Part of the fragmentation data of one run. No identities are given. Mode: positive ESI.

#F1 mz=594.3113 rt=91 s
104.1073: 3, 162.9475: 2, 184.0727: 15, 313.2704: 2, 369.2090: 2, 400.3452: 2, 413.2705: 4, 419.1816: 4, 431.1824: 2, 449.1988: 4, 459.2469: 12, 475.2101: 5, 478.2558: 8, 478.3260: 6, 485.3452: 2, 496.3386: 71, 502.3723: 4, 518.3190: 27, 534.2864: 9, 554.2934: 3, 554.3924: 7, 594.3062: 100

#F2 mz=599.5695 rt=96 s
104.1073: 12, 184.0728: 42, 300.2890: 18, 504.3427: 5, 522.3544: 100, 599.5693: 9

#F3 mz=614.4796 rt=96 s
184.0726: 3, 300.2894: 20, 504.3399: 2, 522.3561: 37, 555.1801: 4, 597.4562: 4, 599.3091: 5, 599.4395: 100, 599.5724: 10, 614.4827: 18

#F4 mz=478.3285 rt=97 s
163.0131: 3, 346.2755: 4, 367.1934: 29, 419.2554: 6, 444.3673: 100, 478.3243: 51

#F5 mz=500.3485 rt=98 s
163.0126: 2, 184.0691: 3, 186.0750: 4, 367.1928: 25, 419.2528: 5, 441.9855: 3, 444.3673: 87, 478.2686: 4, 478.3290: 100, 500.3560: 23

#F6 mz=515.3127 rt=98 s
104.1062: 13, 162.9464: 4, 184.0715: 3, 185.0768: 2, 186.0783: 3, 240.0998: 4, 260.9195: 3, 295.1928: 2, 313.2753: 6, 367.1931: 22, 419.1848: 5, 419.2540: 9, 431.1892: 4, 433.1985: 3, 439.1908: 2, 441.9876: 6, 444.3696: 60, 449.1959: 4, 475.2114: 2, 478.2698: 4, 478.3271: 100, 482.3307: 4, 500.3538: 30, 515.3091: 4

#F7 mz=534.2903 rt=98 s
104.1061: 5, 162.9467: 4, 180.9550: 1, 184.0726: 19, 185.0759: 2, 186.0739: 3, 286.1060: 1, 419.1845: 3, 444.3720: 5, 465.2563: 3, 475.2222: 14, 478.2614: 9, 478.3276: 11, 493.2462: 2, 500.3509: 3, 515.3111: 2, 523.3557: 2, 524.2284: 3, 524.3449: 44, 524.4131: 2, 524.4486: 2, 532.6066: 1, 534.2940: 100

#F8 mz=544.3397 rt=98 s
146.9813: 6, 162.9507: 2, 184.0733: 8, 339.2876: 10, 419.1928: 5, 444.3724: 4, 475.2164: 21, 478.2585: 11, 478.3299: 9, 485.2626: 22, 493.2453: 2, 515.3061: 2, 524.3517: 22, 524.4022: 3, 526.3352: 2, 534.2932: 97, 534.3393: 4, 534.3625: 3, 534.3917: 2, 544.3358: 100

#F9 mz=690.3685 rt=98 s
184.0720: 10, 478.3283: 6, 496.3385: 100, 518.3176: 4, 534.2965: 3, 544.3373: 4, 583.4485: 2, 600.3188: 4, 600.4623: 12, 690.3679: 16

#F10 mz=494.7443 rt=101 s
239.1484: 2, 282.2833: 2, 300.2899: 100, 361.1406: 2, 421.3535: 17, 438.1783: 27, 438.3777: 10

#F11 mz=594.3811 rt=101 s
104.1076: 5, 162.9462: 4, 180.9562: 2, 184.0726: 38, 236.9834: 1, 300.2891: 22, 313.2059: 1, 419.1866: 9, 431.1872: 3, 437.1962: 2, 449.1980: 10, 475.2119: 8, 478.2601: 21, 494.3228: 4, 534.2856: 25, 535.2736: 1, 592.4321: 2, 594.3737: 100

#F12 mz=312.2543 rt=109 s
57.0713: 18, 59.0720: 2, 70.0309: 4, 71.0849: 11, 116.0356: 7, 136.0474: 5, 312.2566: 100

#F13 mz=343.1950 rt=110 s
56.9688: 2, 59.0655: 2, 71.9518: 1, 119.0229: 1, 132.9942: 1, 139.0001: 2, 145.1000: 1, 163.0751: 3, 163.1416: 1, 167.0392: 1, 179.8611: 1, 183.0304: 1, 195.0328: 1, 211.0615: 1, 238.9991: 4, 239.1501: 2, 240.2290: 2, 295.2664: 1, 305.2447: 3, 312.1998: 5, 312.2541: 13, 312.2753: 3, 317.1996: 1, 322.2356: 1, 322.2718: 27, 343.1936: 100

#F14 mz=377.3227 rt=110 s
59.0629: 4, 89.0622: 3, 195.1194: 5, 256.9641: 7, 263.0973: 2, 274.9721: 3, 312.2541: 15, 319.1935: 17, 322.2706: 19, 337.2044: 7, 343.1942: 100, 377.3199: 34

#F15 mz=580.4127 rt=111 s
184.0727: 38, 185.0761: 6, 377.3265: 3, 439.3044: 10, 492.3445: 6, 504.3501: 4, 506.3527: 9, 510.3560: 58, 522.2502: 2, 522.3549: 78, 524.2721: 4, 524.3613: 100, 524.4624: 3

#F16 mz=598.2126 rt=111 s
184.0716: 4, 240.2685: 7, 280.2974: 1, 292.0264: 1, 298.3097: 1, 378.2759: 2, 439.3065: 2, 488.2464: 11, 504.3410: 1, 506.3492: 1, 510.3573: 6, 522.2610: 1, 522.3560: 20, 524.2684: 1, 524.3607: 11, 580.2627: 1, 580.3205: 3, 580.3609: 10, 580.5240: 1, 598.2136: 100

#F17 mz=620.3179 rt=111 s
184.0725: 10, 240.2699: 6, 378.2752: 3, 488.2465: 11, 522.3548: 8, 524.3649: 4, 580.3513: 3, 598.2131: 100

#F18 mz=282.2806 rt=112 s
55.0551: 8, 56.0510: 4, 57.0732: 3, 67.0590: 1, 69.0704: 1, 69.0775: 1, 70.0670: 1, 81.0680: 3, 180.9783: 8, 252.2689: 11, 282.2786: 100

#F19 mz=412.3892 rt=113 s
59.0632: 33, 151.0955: 6, 217.0173: 10, 218.0210: 12, 319.1918: 9, 333.2995: 100, 337.2061: 6, 350.3260: 17, 412.3897: 20

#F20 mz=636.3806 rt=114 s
184.0721: 22, 240.2683: 7, 319.1928: 2, 333.2978: 3, 378.2744: 3, 412.3900: 2, 441.9873: 3, 488.2444: 6, 490.2419: 6, 600.2079: 100, 600.3623: 3, 600.4438: 3, 618.0040: 3, 636.3854: 62

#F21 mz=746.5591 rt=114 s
184.0721: 25, 316.2736: 3, 441.9876: 9, 488.2427: 5, 490.2491: 4, 547.3551: 3, 600.2125: 63, 600.2964: 2, 618.0048: 8, 636.0217: 3, 636.1854: 44, 636.2734: 2, 636.3228: 2, 636.3848: 100, 729.5383: 5, 746.5596: 59

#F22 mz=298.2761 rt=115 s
59.0632: 4, 98.9756: 8, 136.9310: 11, 155.0800: 4, 169.8927: 4, 172.9449: 9, 196.9184: 14, 196.9870: 6, 197.0444: 3, 214.9597: 7, 232.9632: 9, 238.9977: 4, 239.1365: 3, 245.2268: 6, 256.1284: 3, 256.1889: 4, 256.9640: 61, 263.1992: 5, 266.2363: 4, 274.9738: 94, 275.0136: 4, 280.2415: 3, 280.2640: 3, 281.2489: 4, 288.9902: 5, 292.9842: 33, 293.0142: 4, 298.2731: 100

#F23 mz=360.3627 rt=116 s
119.0860: 2, 163.0749: 4, 214.9541: 2, 240.2687: 6, 274.9743: 3, 298.2724: 3, 319.1941: 100, 337.2048: 44, 360.3617: 44

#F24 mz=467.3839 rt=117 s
59.0627: 5, 266.2834: 44, 283.2628: 8, 284.2938: 18, 364.2659: 5, 402.3576: 10, 420.2864: 17, 421.3533: 4, 438.2975: 100, 438.3766: 3, 467.3826: 7

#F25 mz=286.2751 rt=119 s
57.0725: 3, 72.0453: 2, 240.2667: 5, 258.2781: 57, 268.2616: 23, 286.2728: 100

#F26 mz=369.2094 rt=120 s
59.0645: 2, 240.2671: 4, 251.2034: 4, 258.2778: 58, 268.2626: 29, 286.2719: 100, 369.2086: 37

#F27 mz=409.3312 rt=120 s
57.0717: 10, 71.0883: 10, 85.1012: 8, 151.0749: 20, 163.0753: 11, 165.0903: 20, 177.0897: 16, 179.1044: 10, 181.0837: 6, 191.1058: 14, 205.1226: 6, 219.1356: 4, 233.1521: 8, 247.1693: 4, 251.1635: 9, 258.2784: 51, 265.1780: 12, 268.2619: 24, 275.1997: 8, 279.1960: 9, 286.2746: 100, 293.2093: 5, 307.2275: 9, 321.2412: 9, 335.2550: 6, 369.2094: 78, 392.3404: 5, 409.3310: 90

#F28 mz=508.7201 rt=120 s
177.0916: 7, 184.0726: 3, 195.0947: 3, 215.1410: 4, 251.1622: 4, 258.2760: 7, 258.2896: 4, 268.2648: 4, 279.1958: 3, 286.2716: 25, 293.2028: 4, 307.1051: 5, 335.2498: 6, 363.1725: 5, 367.2808: 3, 369.2085: 24, 373.3113: 6, 390.9709: 4, 391.3178: 6, 408.9690: 5, 409.2973: 7, 409.3279: 38, 409.3729: 5, 433.2672: 13, 449.0023: 6, 492.2925: 7, 492.3121: 4, 492.3442: 100

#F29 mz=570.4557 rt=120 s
166.0617: 4, 184.0728: 100, 258.1078: 3, 327.2892: 11, 433.2756: 3, 492.3441: 27, 510.3535: 71, 512.3582: 11, 553.4261: 8, 570.4551: 26

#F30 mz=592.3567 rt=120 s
104.1074: 6, 184.0715: 45, 258.1147: 3, 271.2592: 2, 315.2839: 3, 327.2879: 8, 339.2975: 2, 371.2253: 6, 376.3161: 3, 376.3325: 3, 433.2728: 6, 492.3426: 42, 494.3641: 2, 510.3535: 100, 511.2925: 5, 511.3540: 12, 512.3605: 55, 529.2263: 3, 534.3493: 6, 553.4312: 24, 570.1921: 5, 570.3121: 3, 570.3571: 5, 570.4058: 5, 570.4570: 72, 592.3591: 11

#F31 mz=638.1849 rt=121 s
316.2756: 11, 318.2726: 3, 414.2523: 3, 512.3699: 2, 524.2226: 11, 526.2138: 7, 528.2203: 3, 532.3372: 3, 548.3030: 3, 570.4564: 2, 597.4607: 2, 608.3240: 13, 613.3171: 2, 613.4516: 7, 614.1802: 3, 614.3329: 3, 614.4785: 13, 634.1335: 2, 634.1888: 78, 638.1854: 100

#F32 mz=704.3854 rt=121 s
184.0724: 6, 316.2765: 8, 318.2769: 3, 414.2430: 2, 492.3454: 4, 510.3530: 52, 524.2188: 7, 526.2197: 7, 528.2177: 4, 608.3239: 7, 613.4597: 5, 614.4785: 8, 634.1888: 47, 638.1829: 100, 704.3861: 10

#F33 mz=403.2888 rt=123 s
145.1017: 3, 157.1001: 3, 159.1164: 4, 161.1308: 3, 169.0997: 3, 171.1154: 3, 173.1308: 5, 175.1464: 4, 183.1172: 3, 185.1315: 3, 195.0337: 4, 199.1493: 3, 209.1405: 3, 215.1797: 4, 227.1780: 3, 269.2266: 7, 283.2037: 3, 283.2635: 5, 284.2677: 15, 293.2271: 13, 307.3007: 3, 311.2368: 26, 317.2867: 9, 329.2480: 6, 335.2942: 67, 352.3214: 93, 385.2722: 6, 403.2838: 100

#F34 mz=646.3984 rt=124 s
183.1159: 1, 184.0726: 30, 185.1329: 1, 197.1283: 1, 201.1619: 1, 215.1791: 1, 223.1481: 1, 227.1785: 2, 269.2266: 2, 283.2007: 1, 283.2604: 1, 284.2674: 4, 293.2261: 4, 311.2358: 5, 329.2440: 2, 335.2959: 3, 352.3207: 3, 385.2776: 2, 403.2836: 35, 403.3633: 6, 483.3605: 1, 586.2357: 1, 586.3198: 1, 587.1680: 1, 610.9407: 1, 644.3406: 1, 644.3674: 1, 646.4070: 100

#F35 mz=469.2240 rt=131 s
59.0629: 5, 292.3007: 24, 310.3106: 14, 390.2717: 3, 446.3032: 16, 464.3108: 100, 469.2255: 4

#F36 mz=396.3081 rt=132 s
149.0232: 3, 245.2264: 4, 263.2371: 4, 269.2263: 4, 283.2645: 3, 287.2375: 6, 295.1943: 86, 313.2053: 100, 326.3412: 5, 331.2144: 12, 336.2197: 8, 337.2739: 6, 355.2171: 6, 355.2521: 4, 355.2817: 2, 372.3505: 2, 377.1987: 5, 377.2665: 20, 377.3048: 3, 379.2834: 6, 396.3127: 3

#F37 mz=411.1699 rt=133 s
217.0181: 100, 287.2416: 3, 295.1945: 23, 313.2053: 71, 327.0786: 14, 327.2210: 2, 331.2161: 9, 336.2211: 3, 355.2137: 3, 355.2479: 4, 369.1269: 8, 377.2669: 7, 379.2854: 3, 396.3196: 2, 411.1725: 9

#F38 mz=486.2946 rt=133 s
217.0177: 76, 239.1479: 28, 295.1935: 36, 296.2018: 16, 313.2054: 56, 314.2084: 29, 327.0796: 37, 336.2303: 15, 355.2516: 14, 355.2836: 17, 369.1213: 29, 377.1978: 15, 377.2687: 13, 378.2002: 20, 393.2408: 9, 411.0429: 37, 411.1746: 23, 421.3523: 100, 438.2498: 16, 438.2940: 22, 438.3765: 29, 438.4123: 20, 443.2497: 12, 456.2251: 12, 479.2593: 14, 479.3851: 18, 479.4128: 44, 486.2883: 67

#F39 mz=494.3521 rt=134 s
146.8720: 7, 184.0715: 10, 240.0970: 6, 250.9993: 12, 269.0050: 21, 287.0164: 7, 300.2910: 23, 313.2048: 9, 342.9189: 24, 355.2680: 6, 360.9249: 12, 393.2716: 8, 421.3497: 20, 421.3657: 13, 427.0111: 29, 438.3835: 11, 443.2466: 8, 445.0219: 100, 451.7589: 6, 453.1810: 97, 463.0278: 7, 471.1947: 56, 479.4089: 15, 486.2944: 24, 487.0298: 37, 487.2612: 10, 487.2993: 27, 487.3596: 91

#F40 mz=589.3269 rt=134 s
195.0355: 6, 201.0426: 16, 219.0513: 7, 269.0088: 4, 300.2904: 16, 300.3112: 3, 313.1967: 5, 353.3037: 5, 395.0718: 47, 421.3512: 7, 427.0106: 5, 445.0202: 19, 453.1843: 57, 459.0292: 6, 471.1976: 34, 471.2315: 5, 486.2950: 4, 487.0338: 4, 487.2622: 7, 487.3205: 4, 487.3629: 28, 494.3600: 100, 494.4159: 4, 513.2400: 5, 529.1851: 3, 531.2635: 4, 531.3143: 4, 589.3350: 4

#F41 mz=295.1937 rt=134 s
56.9678: 2, 59.0641: 1, 71.9549: 1, 84.9594: 1, 101.1089: 1, 116.9689: 6, 134.9778: 3, 149.0224: 2, 150.0269: 2, 152.9896: 1, 195.0352: 43, 220.0619: 2, 225.1159: 1, 237.0827: 44, 238.1579: 1, 243.1258: 2, 245.2245: 5, 263.2397: 6, 280.0995: 3, 280.1973: 5, 280.2622: 10, 295.1944: 100

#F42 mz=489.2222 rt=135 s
146.8723: 2, 148.8894: 8, 195.0368: 4, 232.9813: 17, 237.0826: 4, 250.9927: 14, 268.2604: 8, 269.0042: 6, 295.1938: 33, 313.2064: 100, 313.2660: 2, 319.1891: 2, 327.2242: 2, 331.2147: 15, 336.2522: 12, 355.2488: 6, 489.2211: 60

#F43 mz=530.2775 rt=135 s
184.0732: 63, 232.9829: 3, 250.9928: 2, 341.3068: 2, 489.2208: 28, 506.3568: 7, 524.3699: 100

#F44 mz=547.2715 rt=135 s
146.9823: 9, 184.0727: 10, 195.0349: 8, 232.9832: 11, 250.9915: 11, 269.0042: 10, 285.2824: 2, 287.0131: 3, 341.3058: 19, 427.0134: 3, 445.0130: 3, 487.0307: 3, 487.2775: 55, 488.2849: 15, 489.2220: 100, 505.1905: 3, 506.3676: 8, 524.3688: 98, 530.3698: 6, 547.2748: 20

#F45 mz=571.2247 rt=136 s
148.8854: 5, 177.1045: 5, 184.0755: 7, 217.0179: 8, 232.9854: 8, 250.9921: 14, 269.0017: 16, 309.0409: 6, 313.2059: 6, 314.9851: 13, 333.0067: 6, 341.3063: 10, 342.2990: 8, 445.0228: 13, 487.0351: 11, 487.2751: 38, 488.2831: 18, 489.2198: 100, 511.2050: 25, 524.3256: 6, 524.3730: 58, 530.3780: 5, 546.3501: 63, 547.2809: 11, 547.3175: 5, 547.3552: 35, 547.3936: 7, 571.2281: 13

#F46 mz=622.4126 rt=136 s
104.1099: 4, 184.0704: 14, 195.0348: 6, 217.0207: 5, 314.9803: 7, 377.2614: 5, 377.3505: 4, 428.3727: 12, 446.0303: 4, 453.1810: 9, 471.1795: 3, 511.2078: 37, 512.2032: 4, 513.2021: 7, 562.3146: 2, 571.2827: 19, 573.2305: 7, 573.2574: 3, 573.3689: 3, 573.4112: 100, 604.3719: 3

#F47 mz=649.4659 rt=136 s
184.0718: 15, 217.0168: 7, 314.9852: 13, 319.1969: 32, 337.2019: 8, 393.2343: 15, 443.2231: 6, 453.1613: 7, 471.1918: 7, 481.3689: 7, 506.2850: 6, 511.2031: 33, 571.4284: 14, 573.2092: 6, 573.4091: 100, 589.1723: 12, 591.4131: 6, 604.0321: 8, 608.3992: 10, 622.3055: 12, 622.3422: 92, 622.3939: 11, 622.4149: 12, 622.4367: 7, 622.4586: 12, 622.5229: 5, 647.3563: 5, 649.4645: 64

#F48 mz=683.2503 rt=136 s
146.8728: 4, 232.9820: 4, 250.9928: 4, 269.0026: 3, 319.1950: 8, 324.9056: 6, 337.2031: 3, 342.9167: 9, 360.9290: 4, 393.2435: 3, 427.0105: 60, 445.0192: 80, 459.0399: 2, 511.2091: 9, 562.2382: 2, 571.2123: 3, 573.3250: 3, 573.3688: 2, 573.4133: 16, 589.2087: 2, 589.3247: 2, 607.3915: 2, 622.2905: 2, 622.3418: 19, 622.4031: 5, 649.4017: 42, 649.4677: 13, 683.2499: 100

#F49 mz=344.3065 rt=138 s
58.0679: 6, 195.0351: 43, 237.0823: 18, 237.1675: 3, 260.9913: 1, 268.3001: 16, 327.0745: 3, 344.3078: 100

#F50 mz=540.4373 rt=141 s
89.0613: 3, 133.0864: 2, 177.1135: 6, 239.1501: 10, 258.2794: 16, 280.2997: 28, 298.3121: 13, 327.2028: 25, 341.3078: 4, 378.2744: 4, 434.3027: 12, 434.8779: 2, 435.3649: 13, 452.2189: 3, 452.3118: 100, 452.3756: 23, 452.4187: 4, 480.2126: 4, 482.3158: 2, 523.4201: 12, 540.4453: 68

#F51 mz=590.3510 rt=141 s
152.0711: 6, 184.0736: 4, 201.0443: 3, 201.0727: 10, 201.1140: 4, 219.0559: 5, 227.1271: 4, 298.3087: 3, 324.0822: 4, 327.1994: 25, 341.3054: 10, 390.2770: 21, 395.0710: 7, 396.0787: 9, 449.3324: 8, 452.3104: 26, 482.3378: 7, 489.2263: 5, 510.4105: 6, 523.4129: 12, 523.4340: 4, 532.3033: 4, 540.2443: 9, 540.3416: 7, 540.3987: 11, 540.4500: 76, 573.3795: 3, 590.3556: 100

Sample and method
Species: Rattus norvegicus
Preparation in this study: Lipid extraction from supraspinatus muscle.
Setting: right shoulder
Health: rotator cuff tear
Material: supraspinatus muscle
Time: 60 days after surgery
Project: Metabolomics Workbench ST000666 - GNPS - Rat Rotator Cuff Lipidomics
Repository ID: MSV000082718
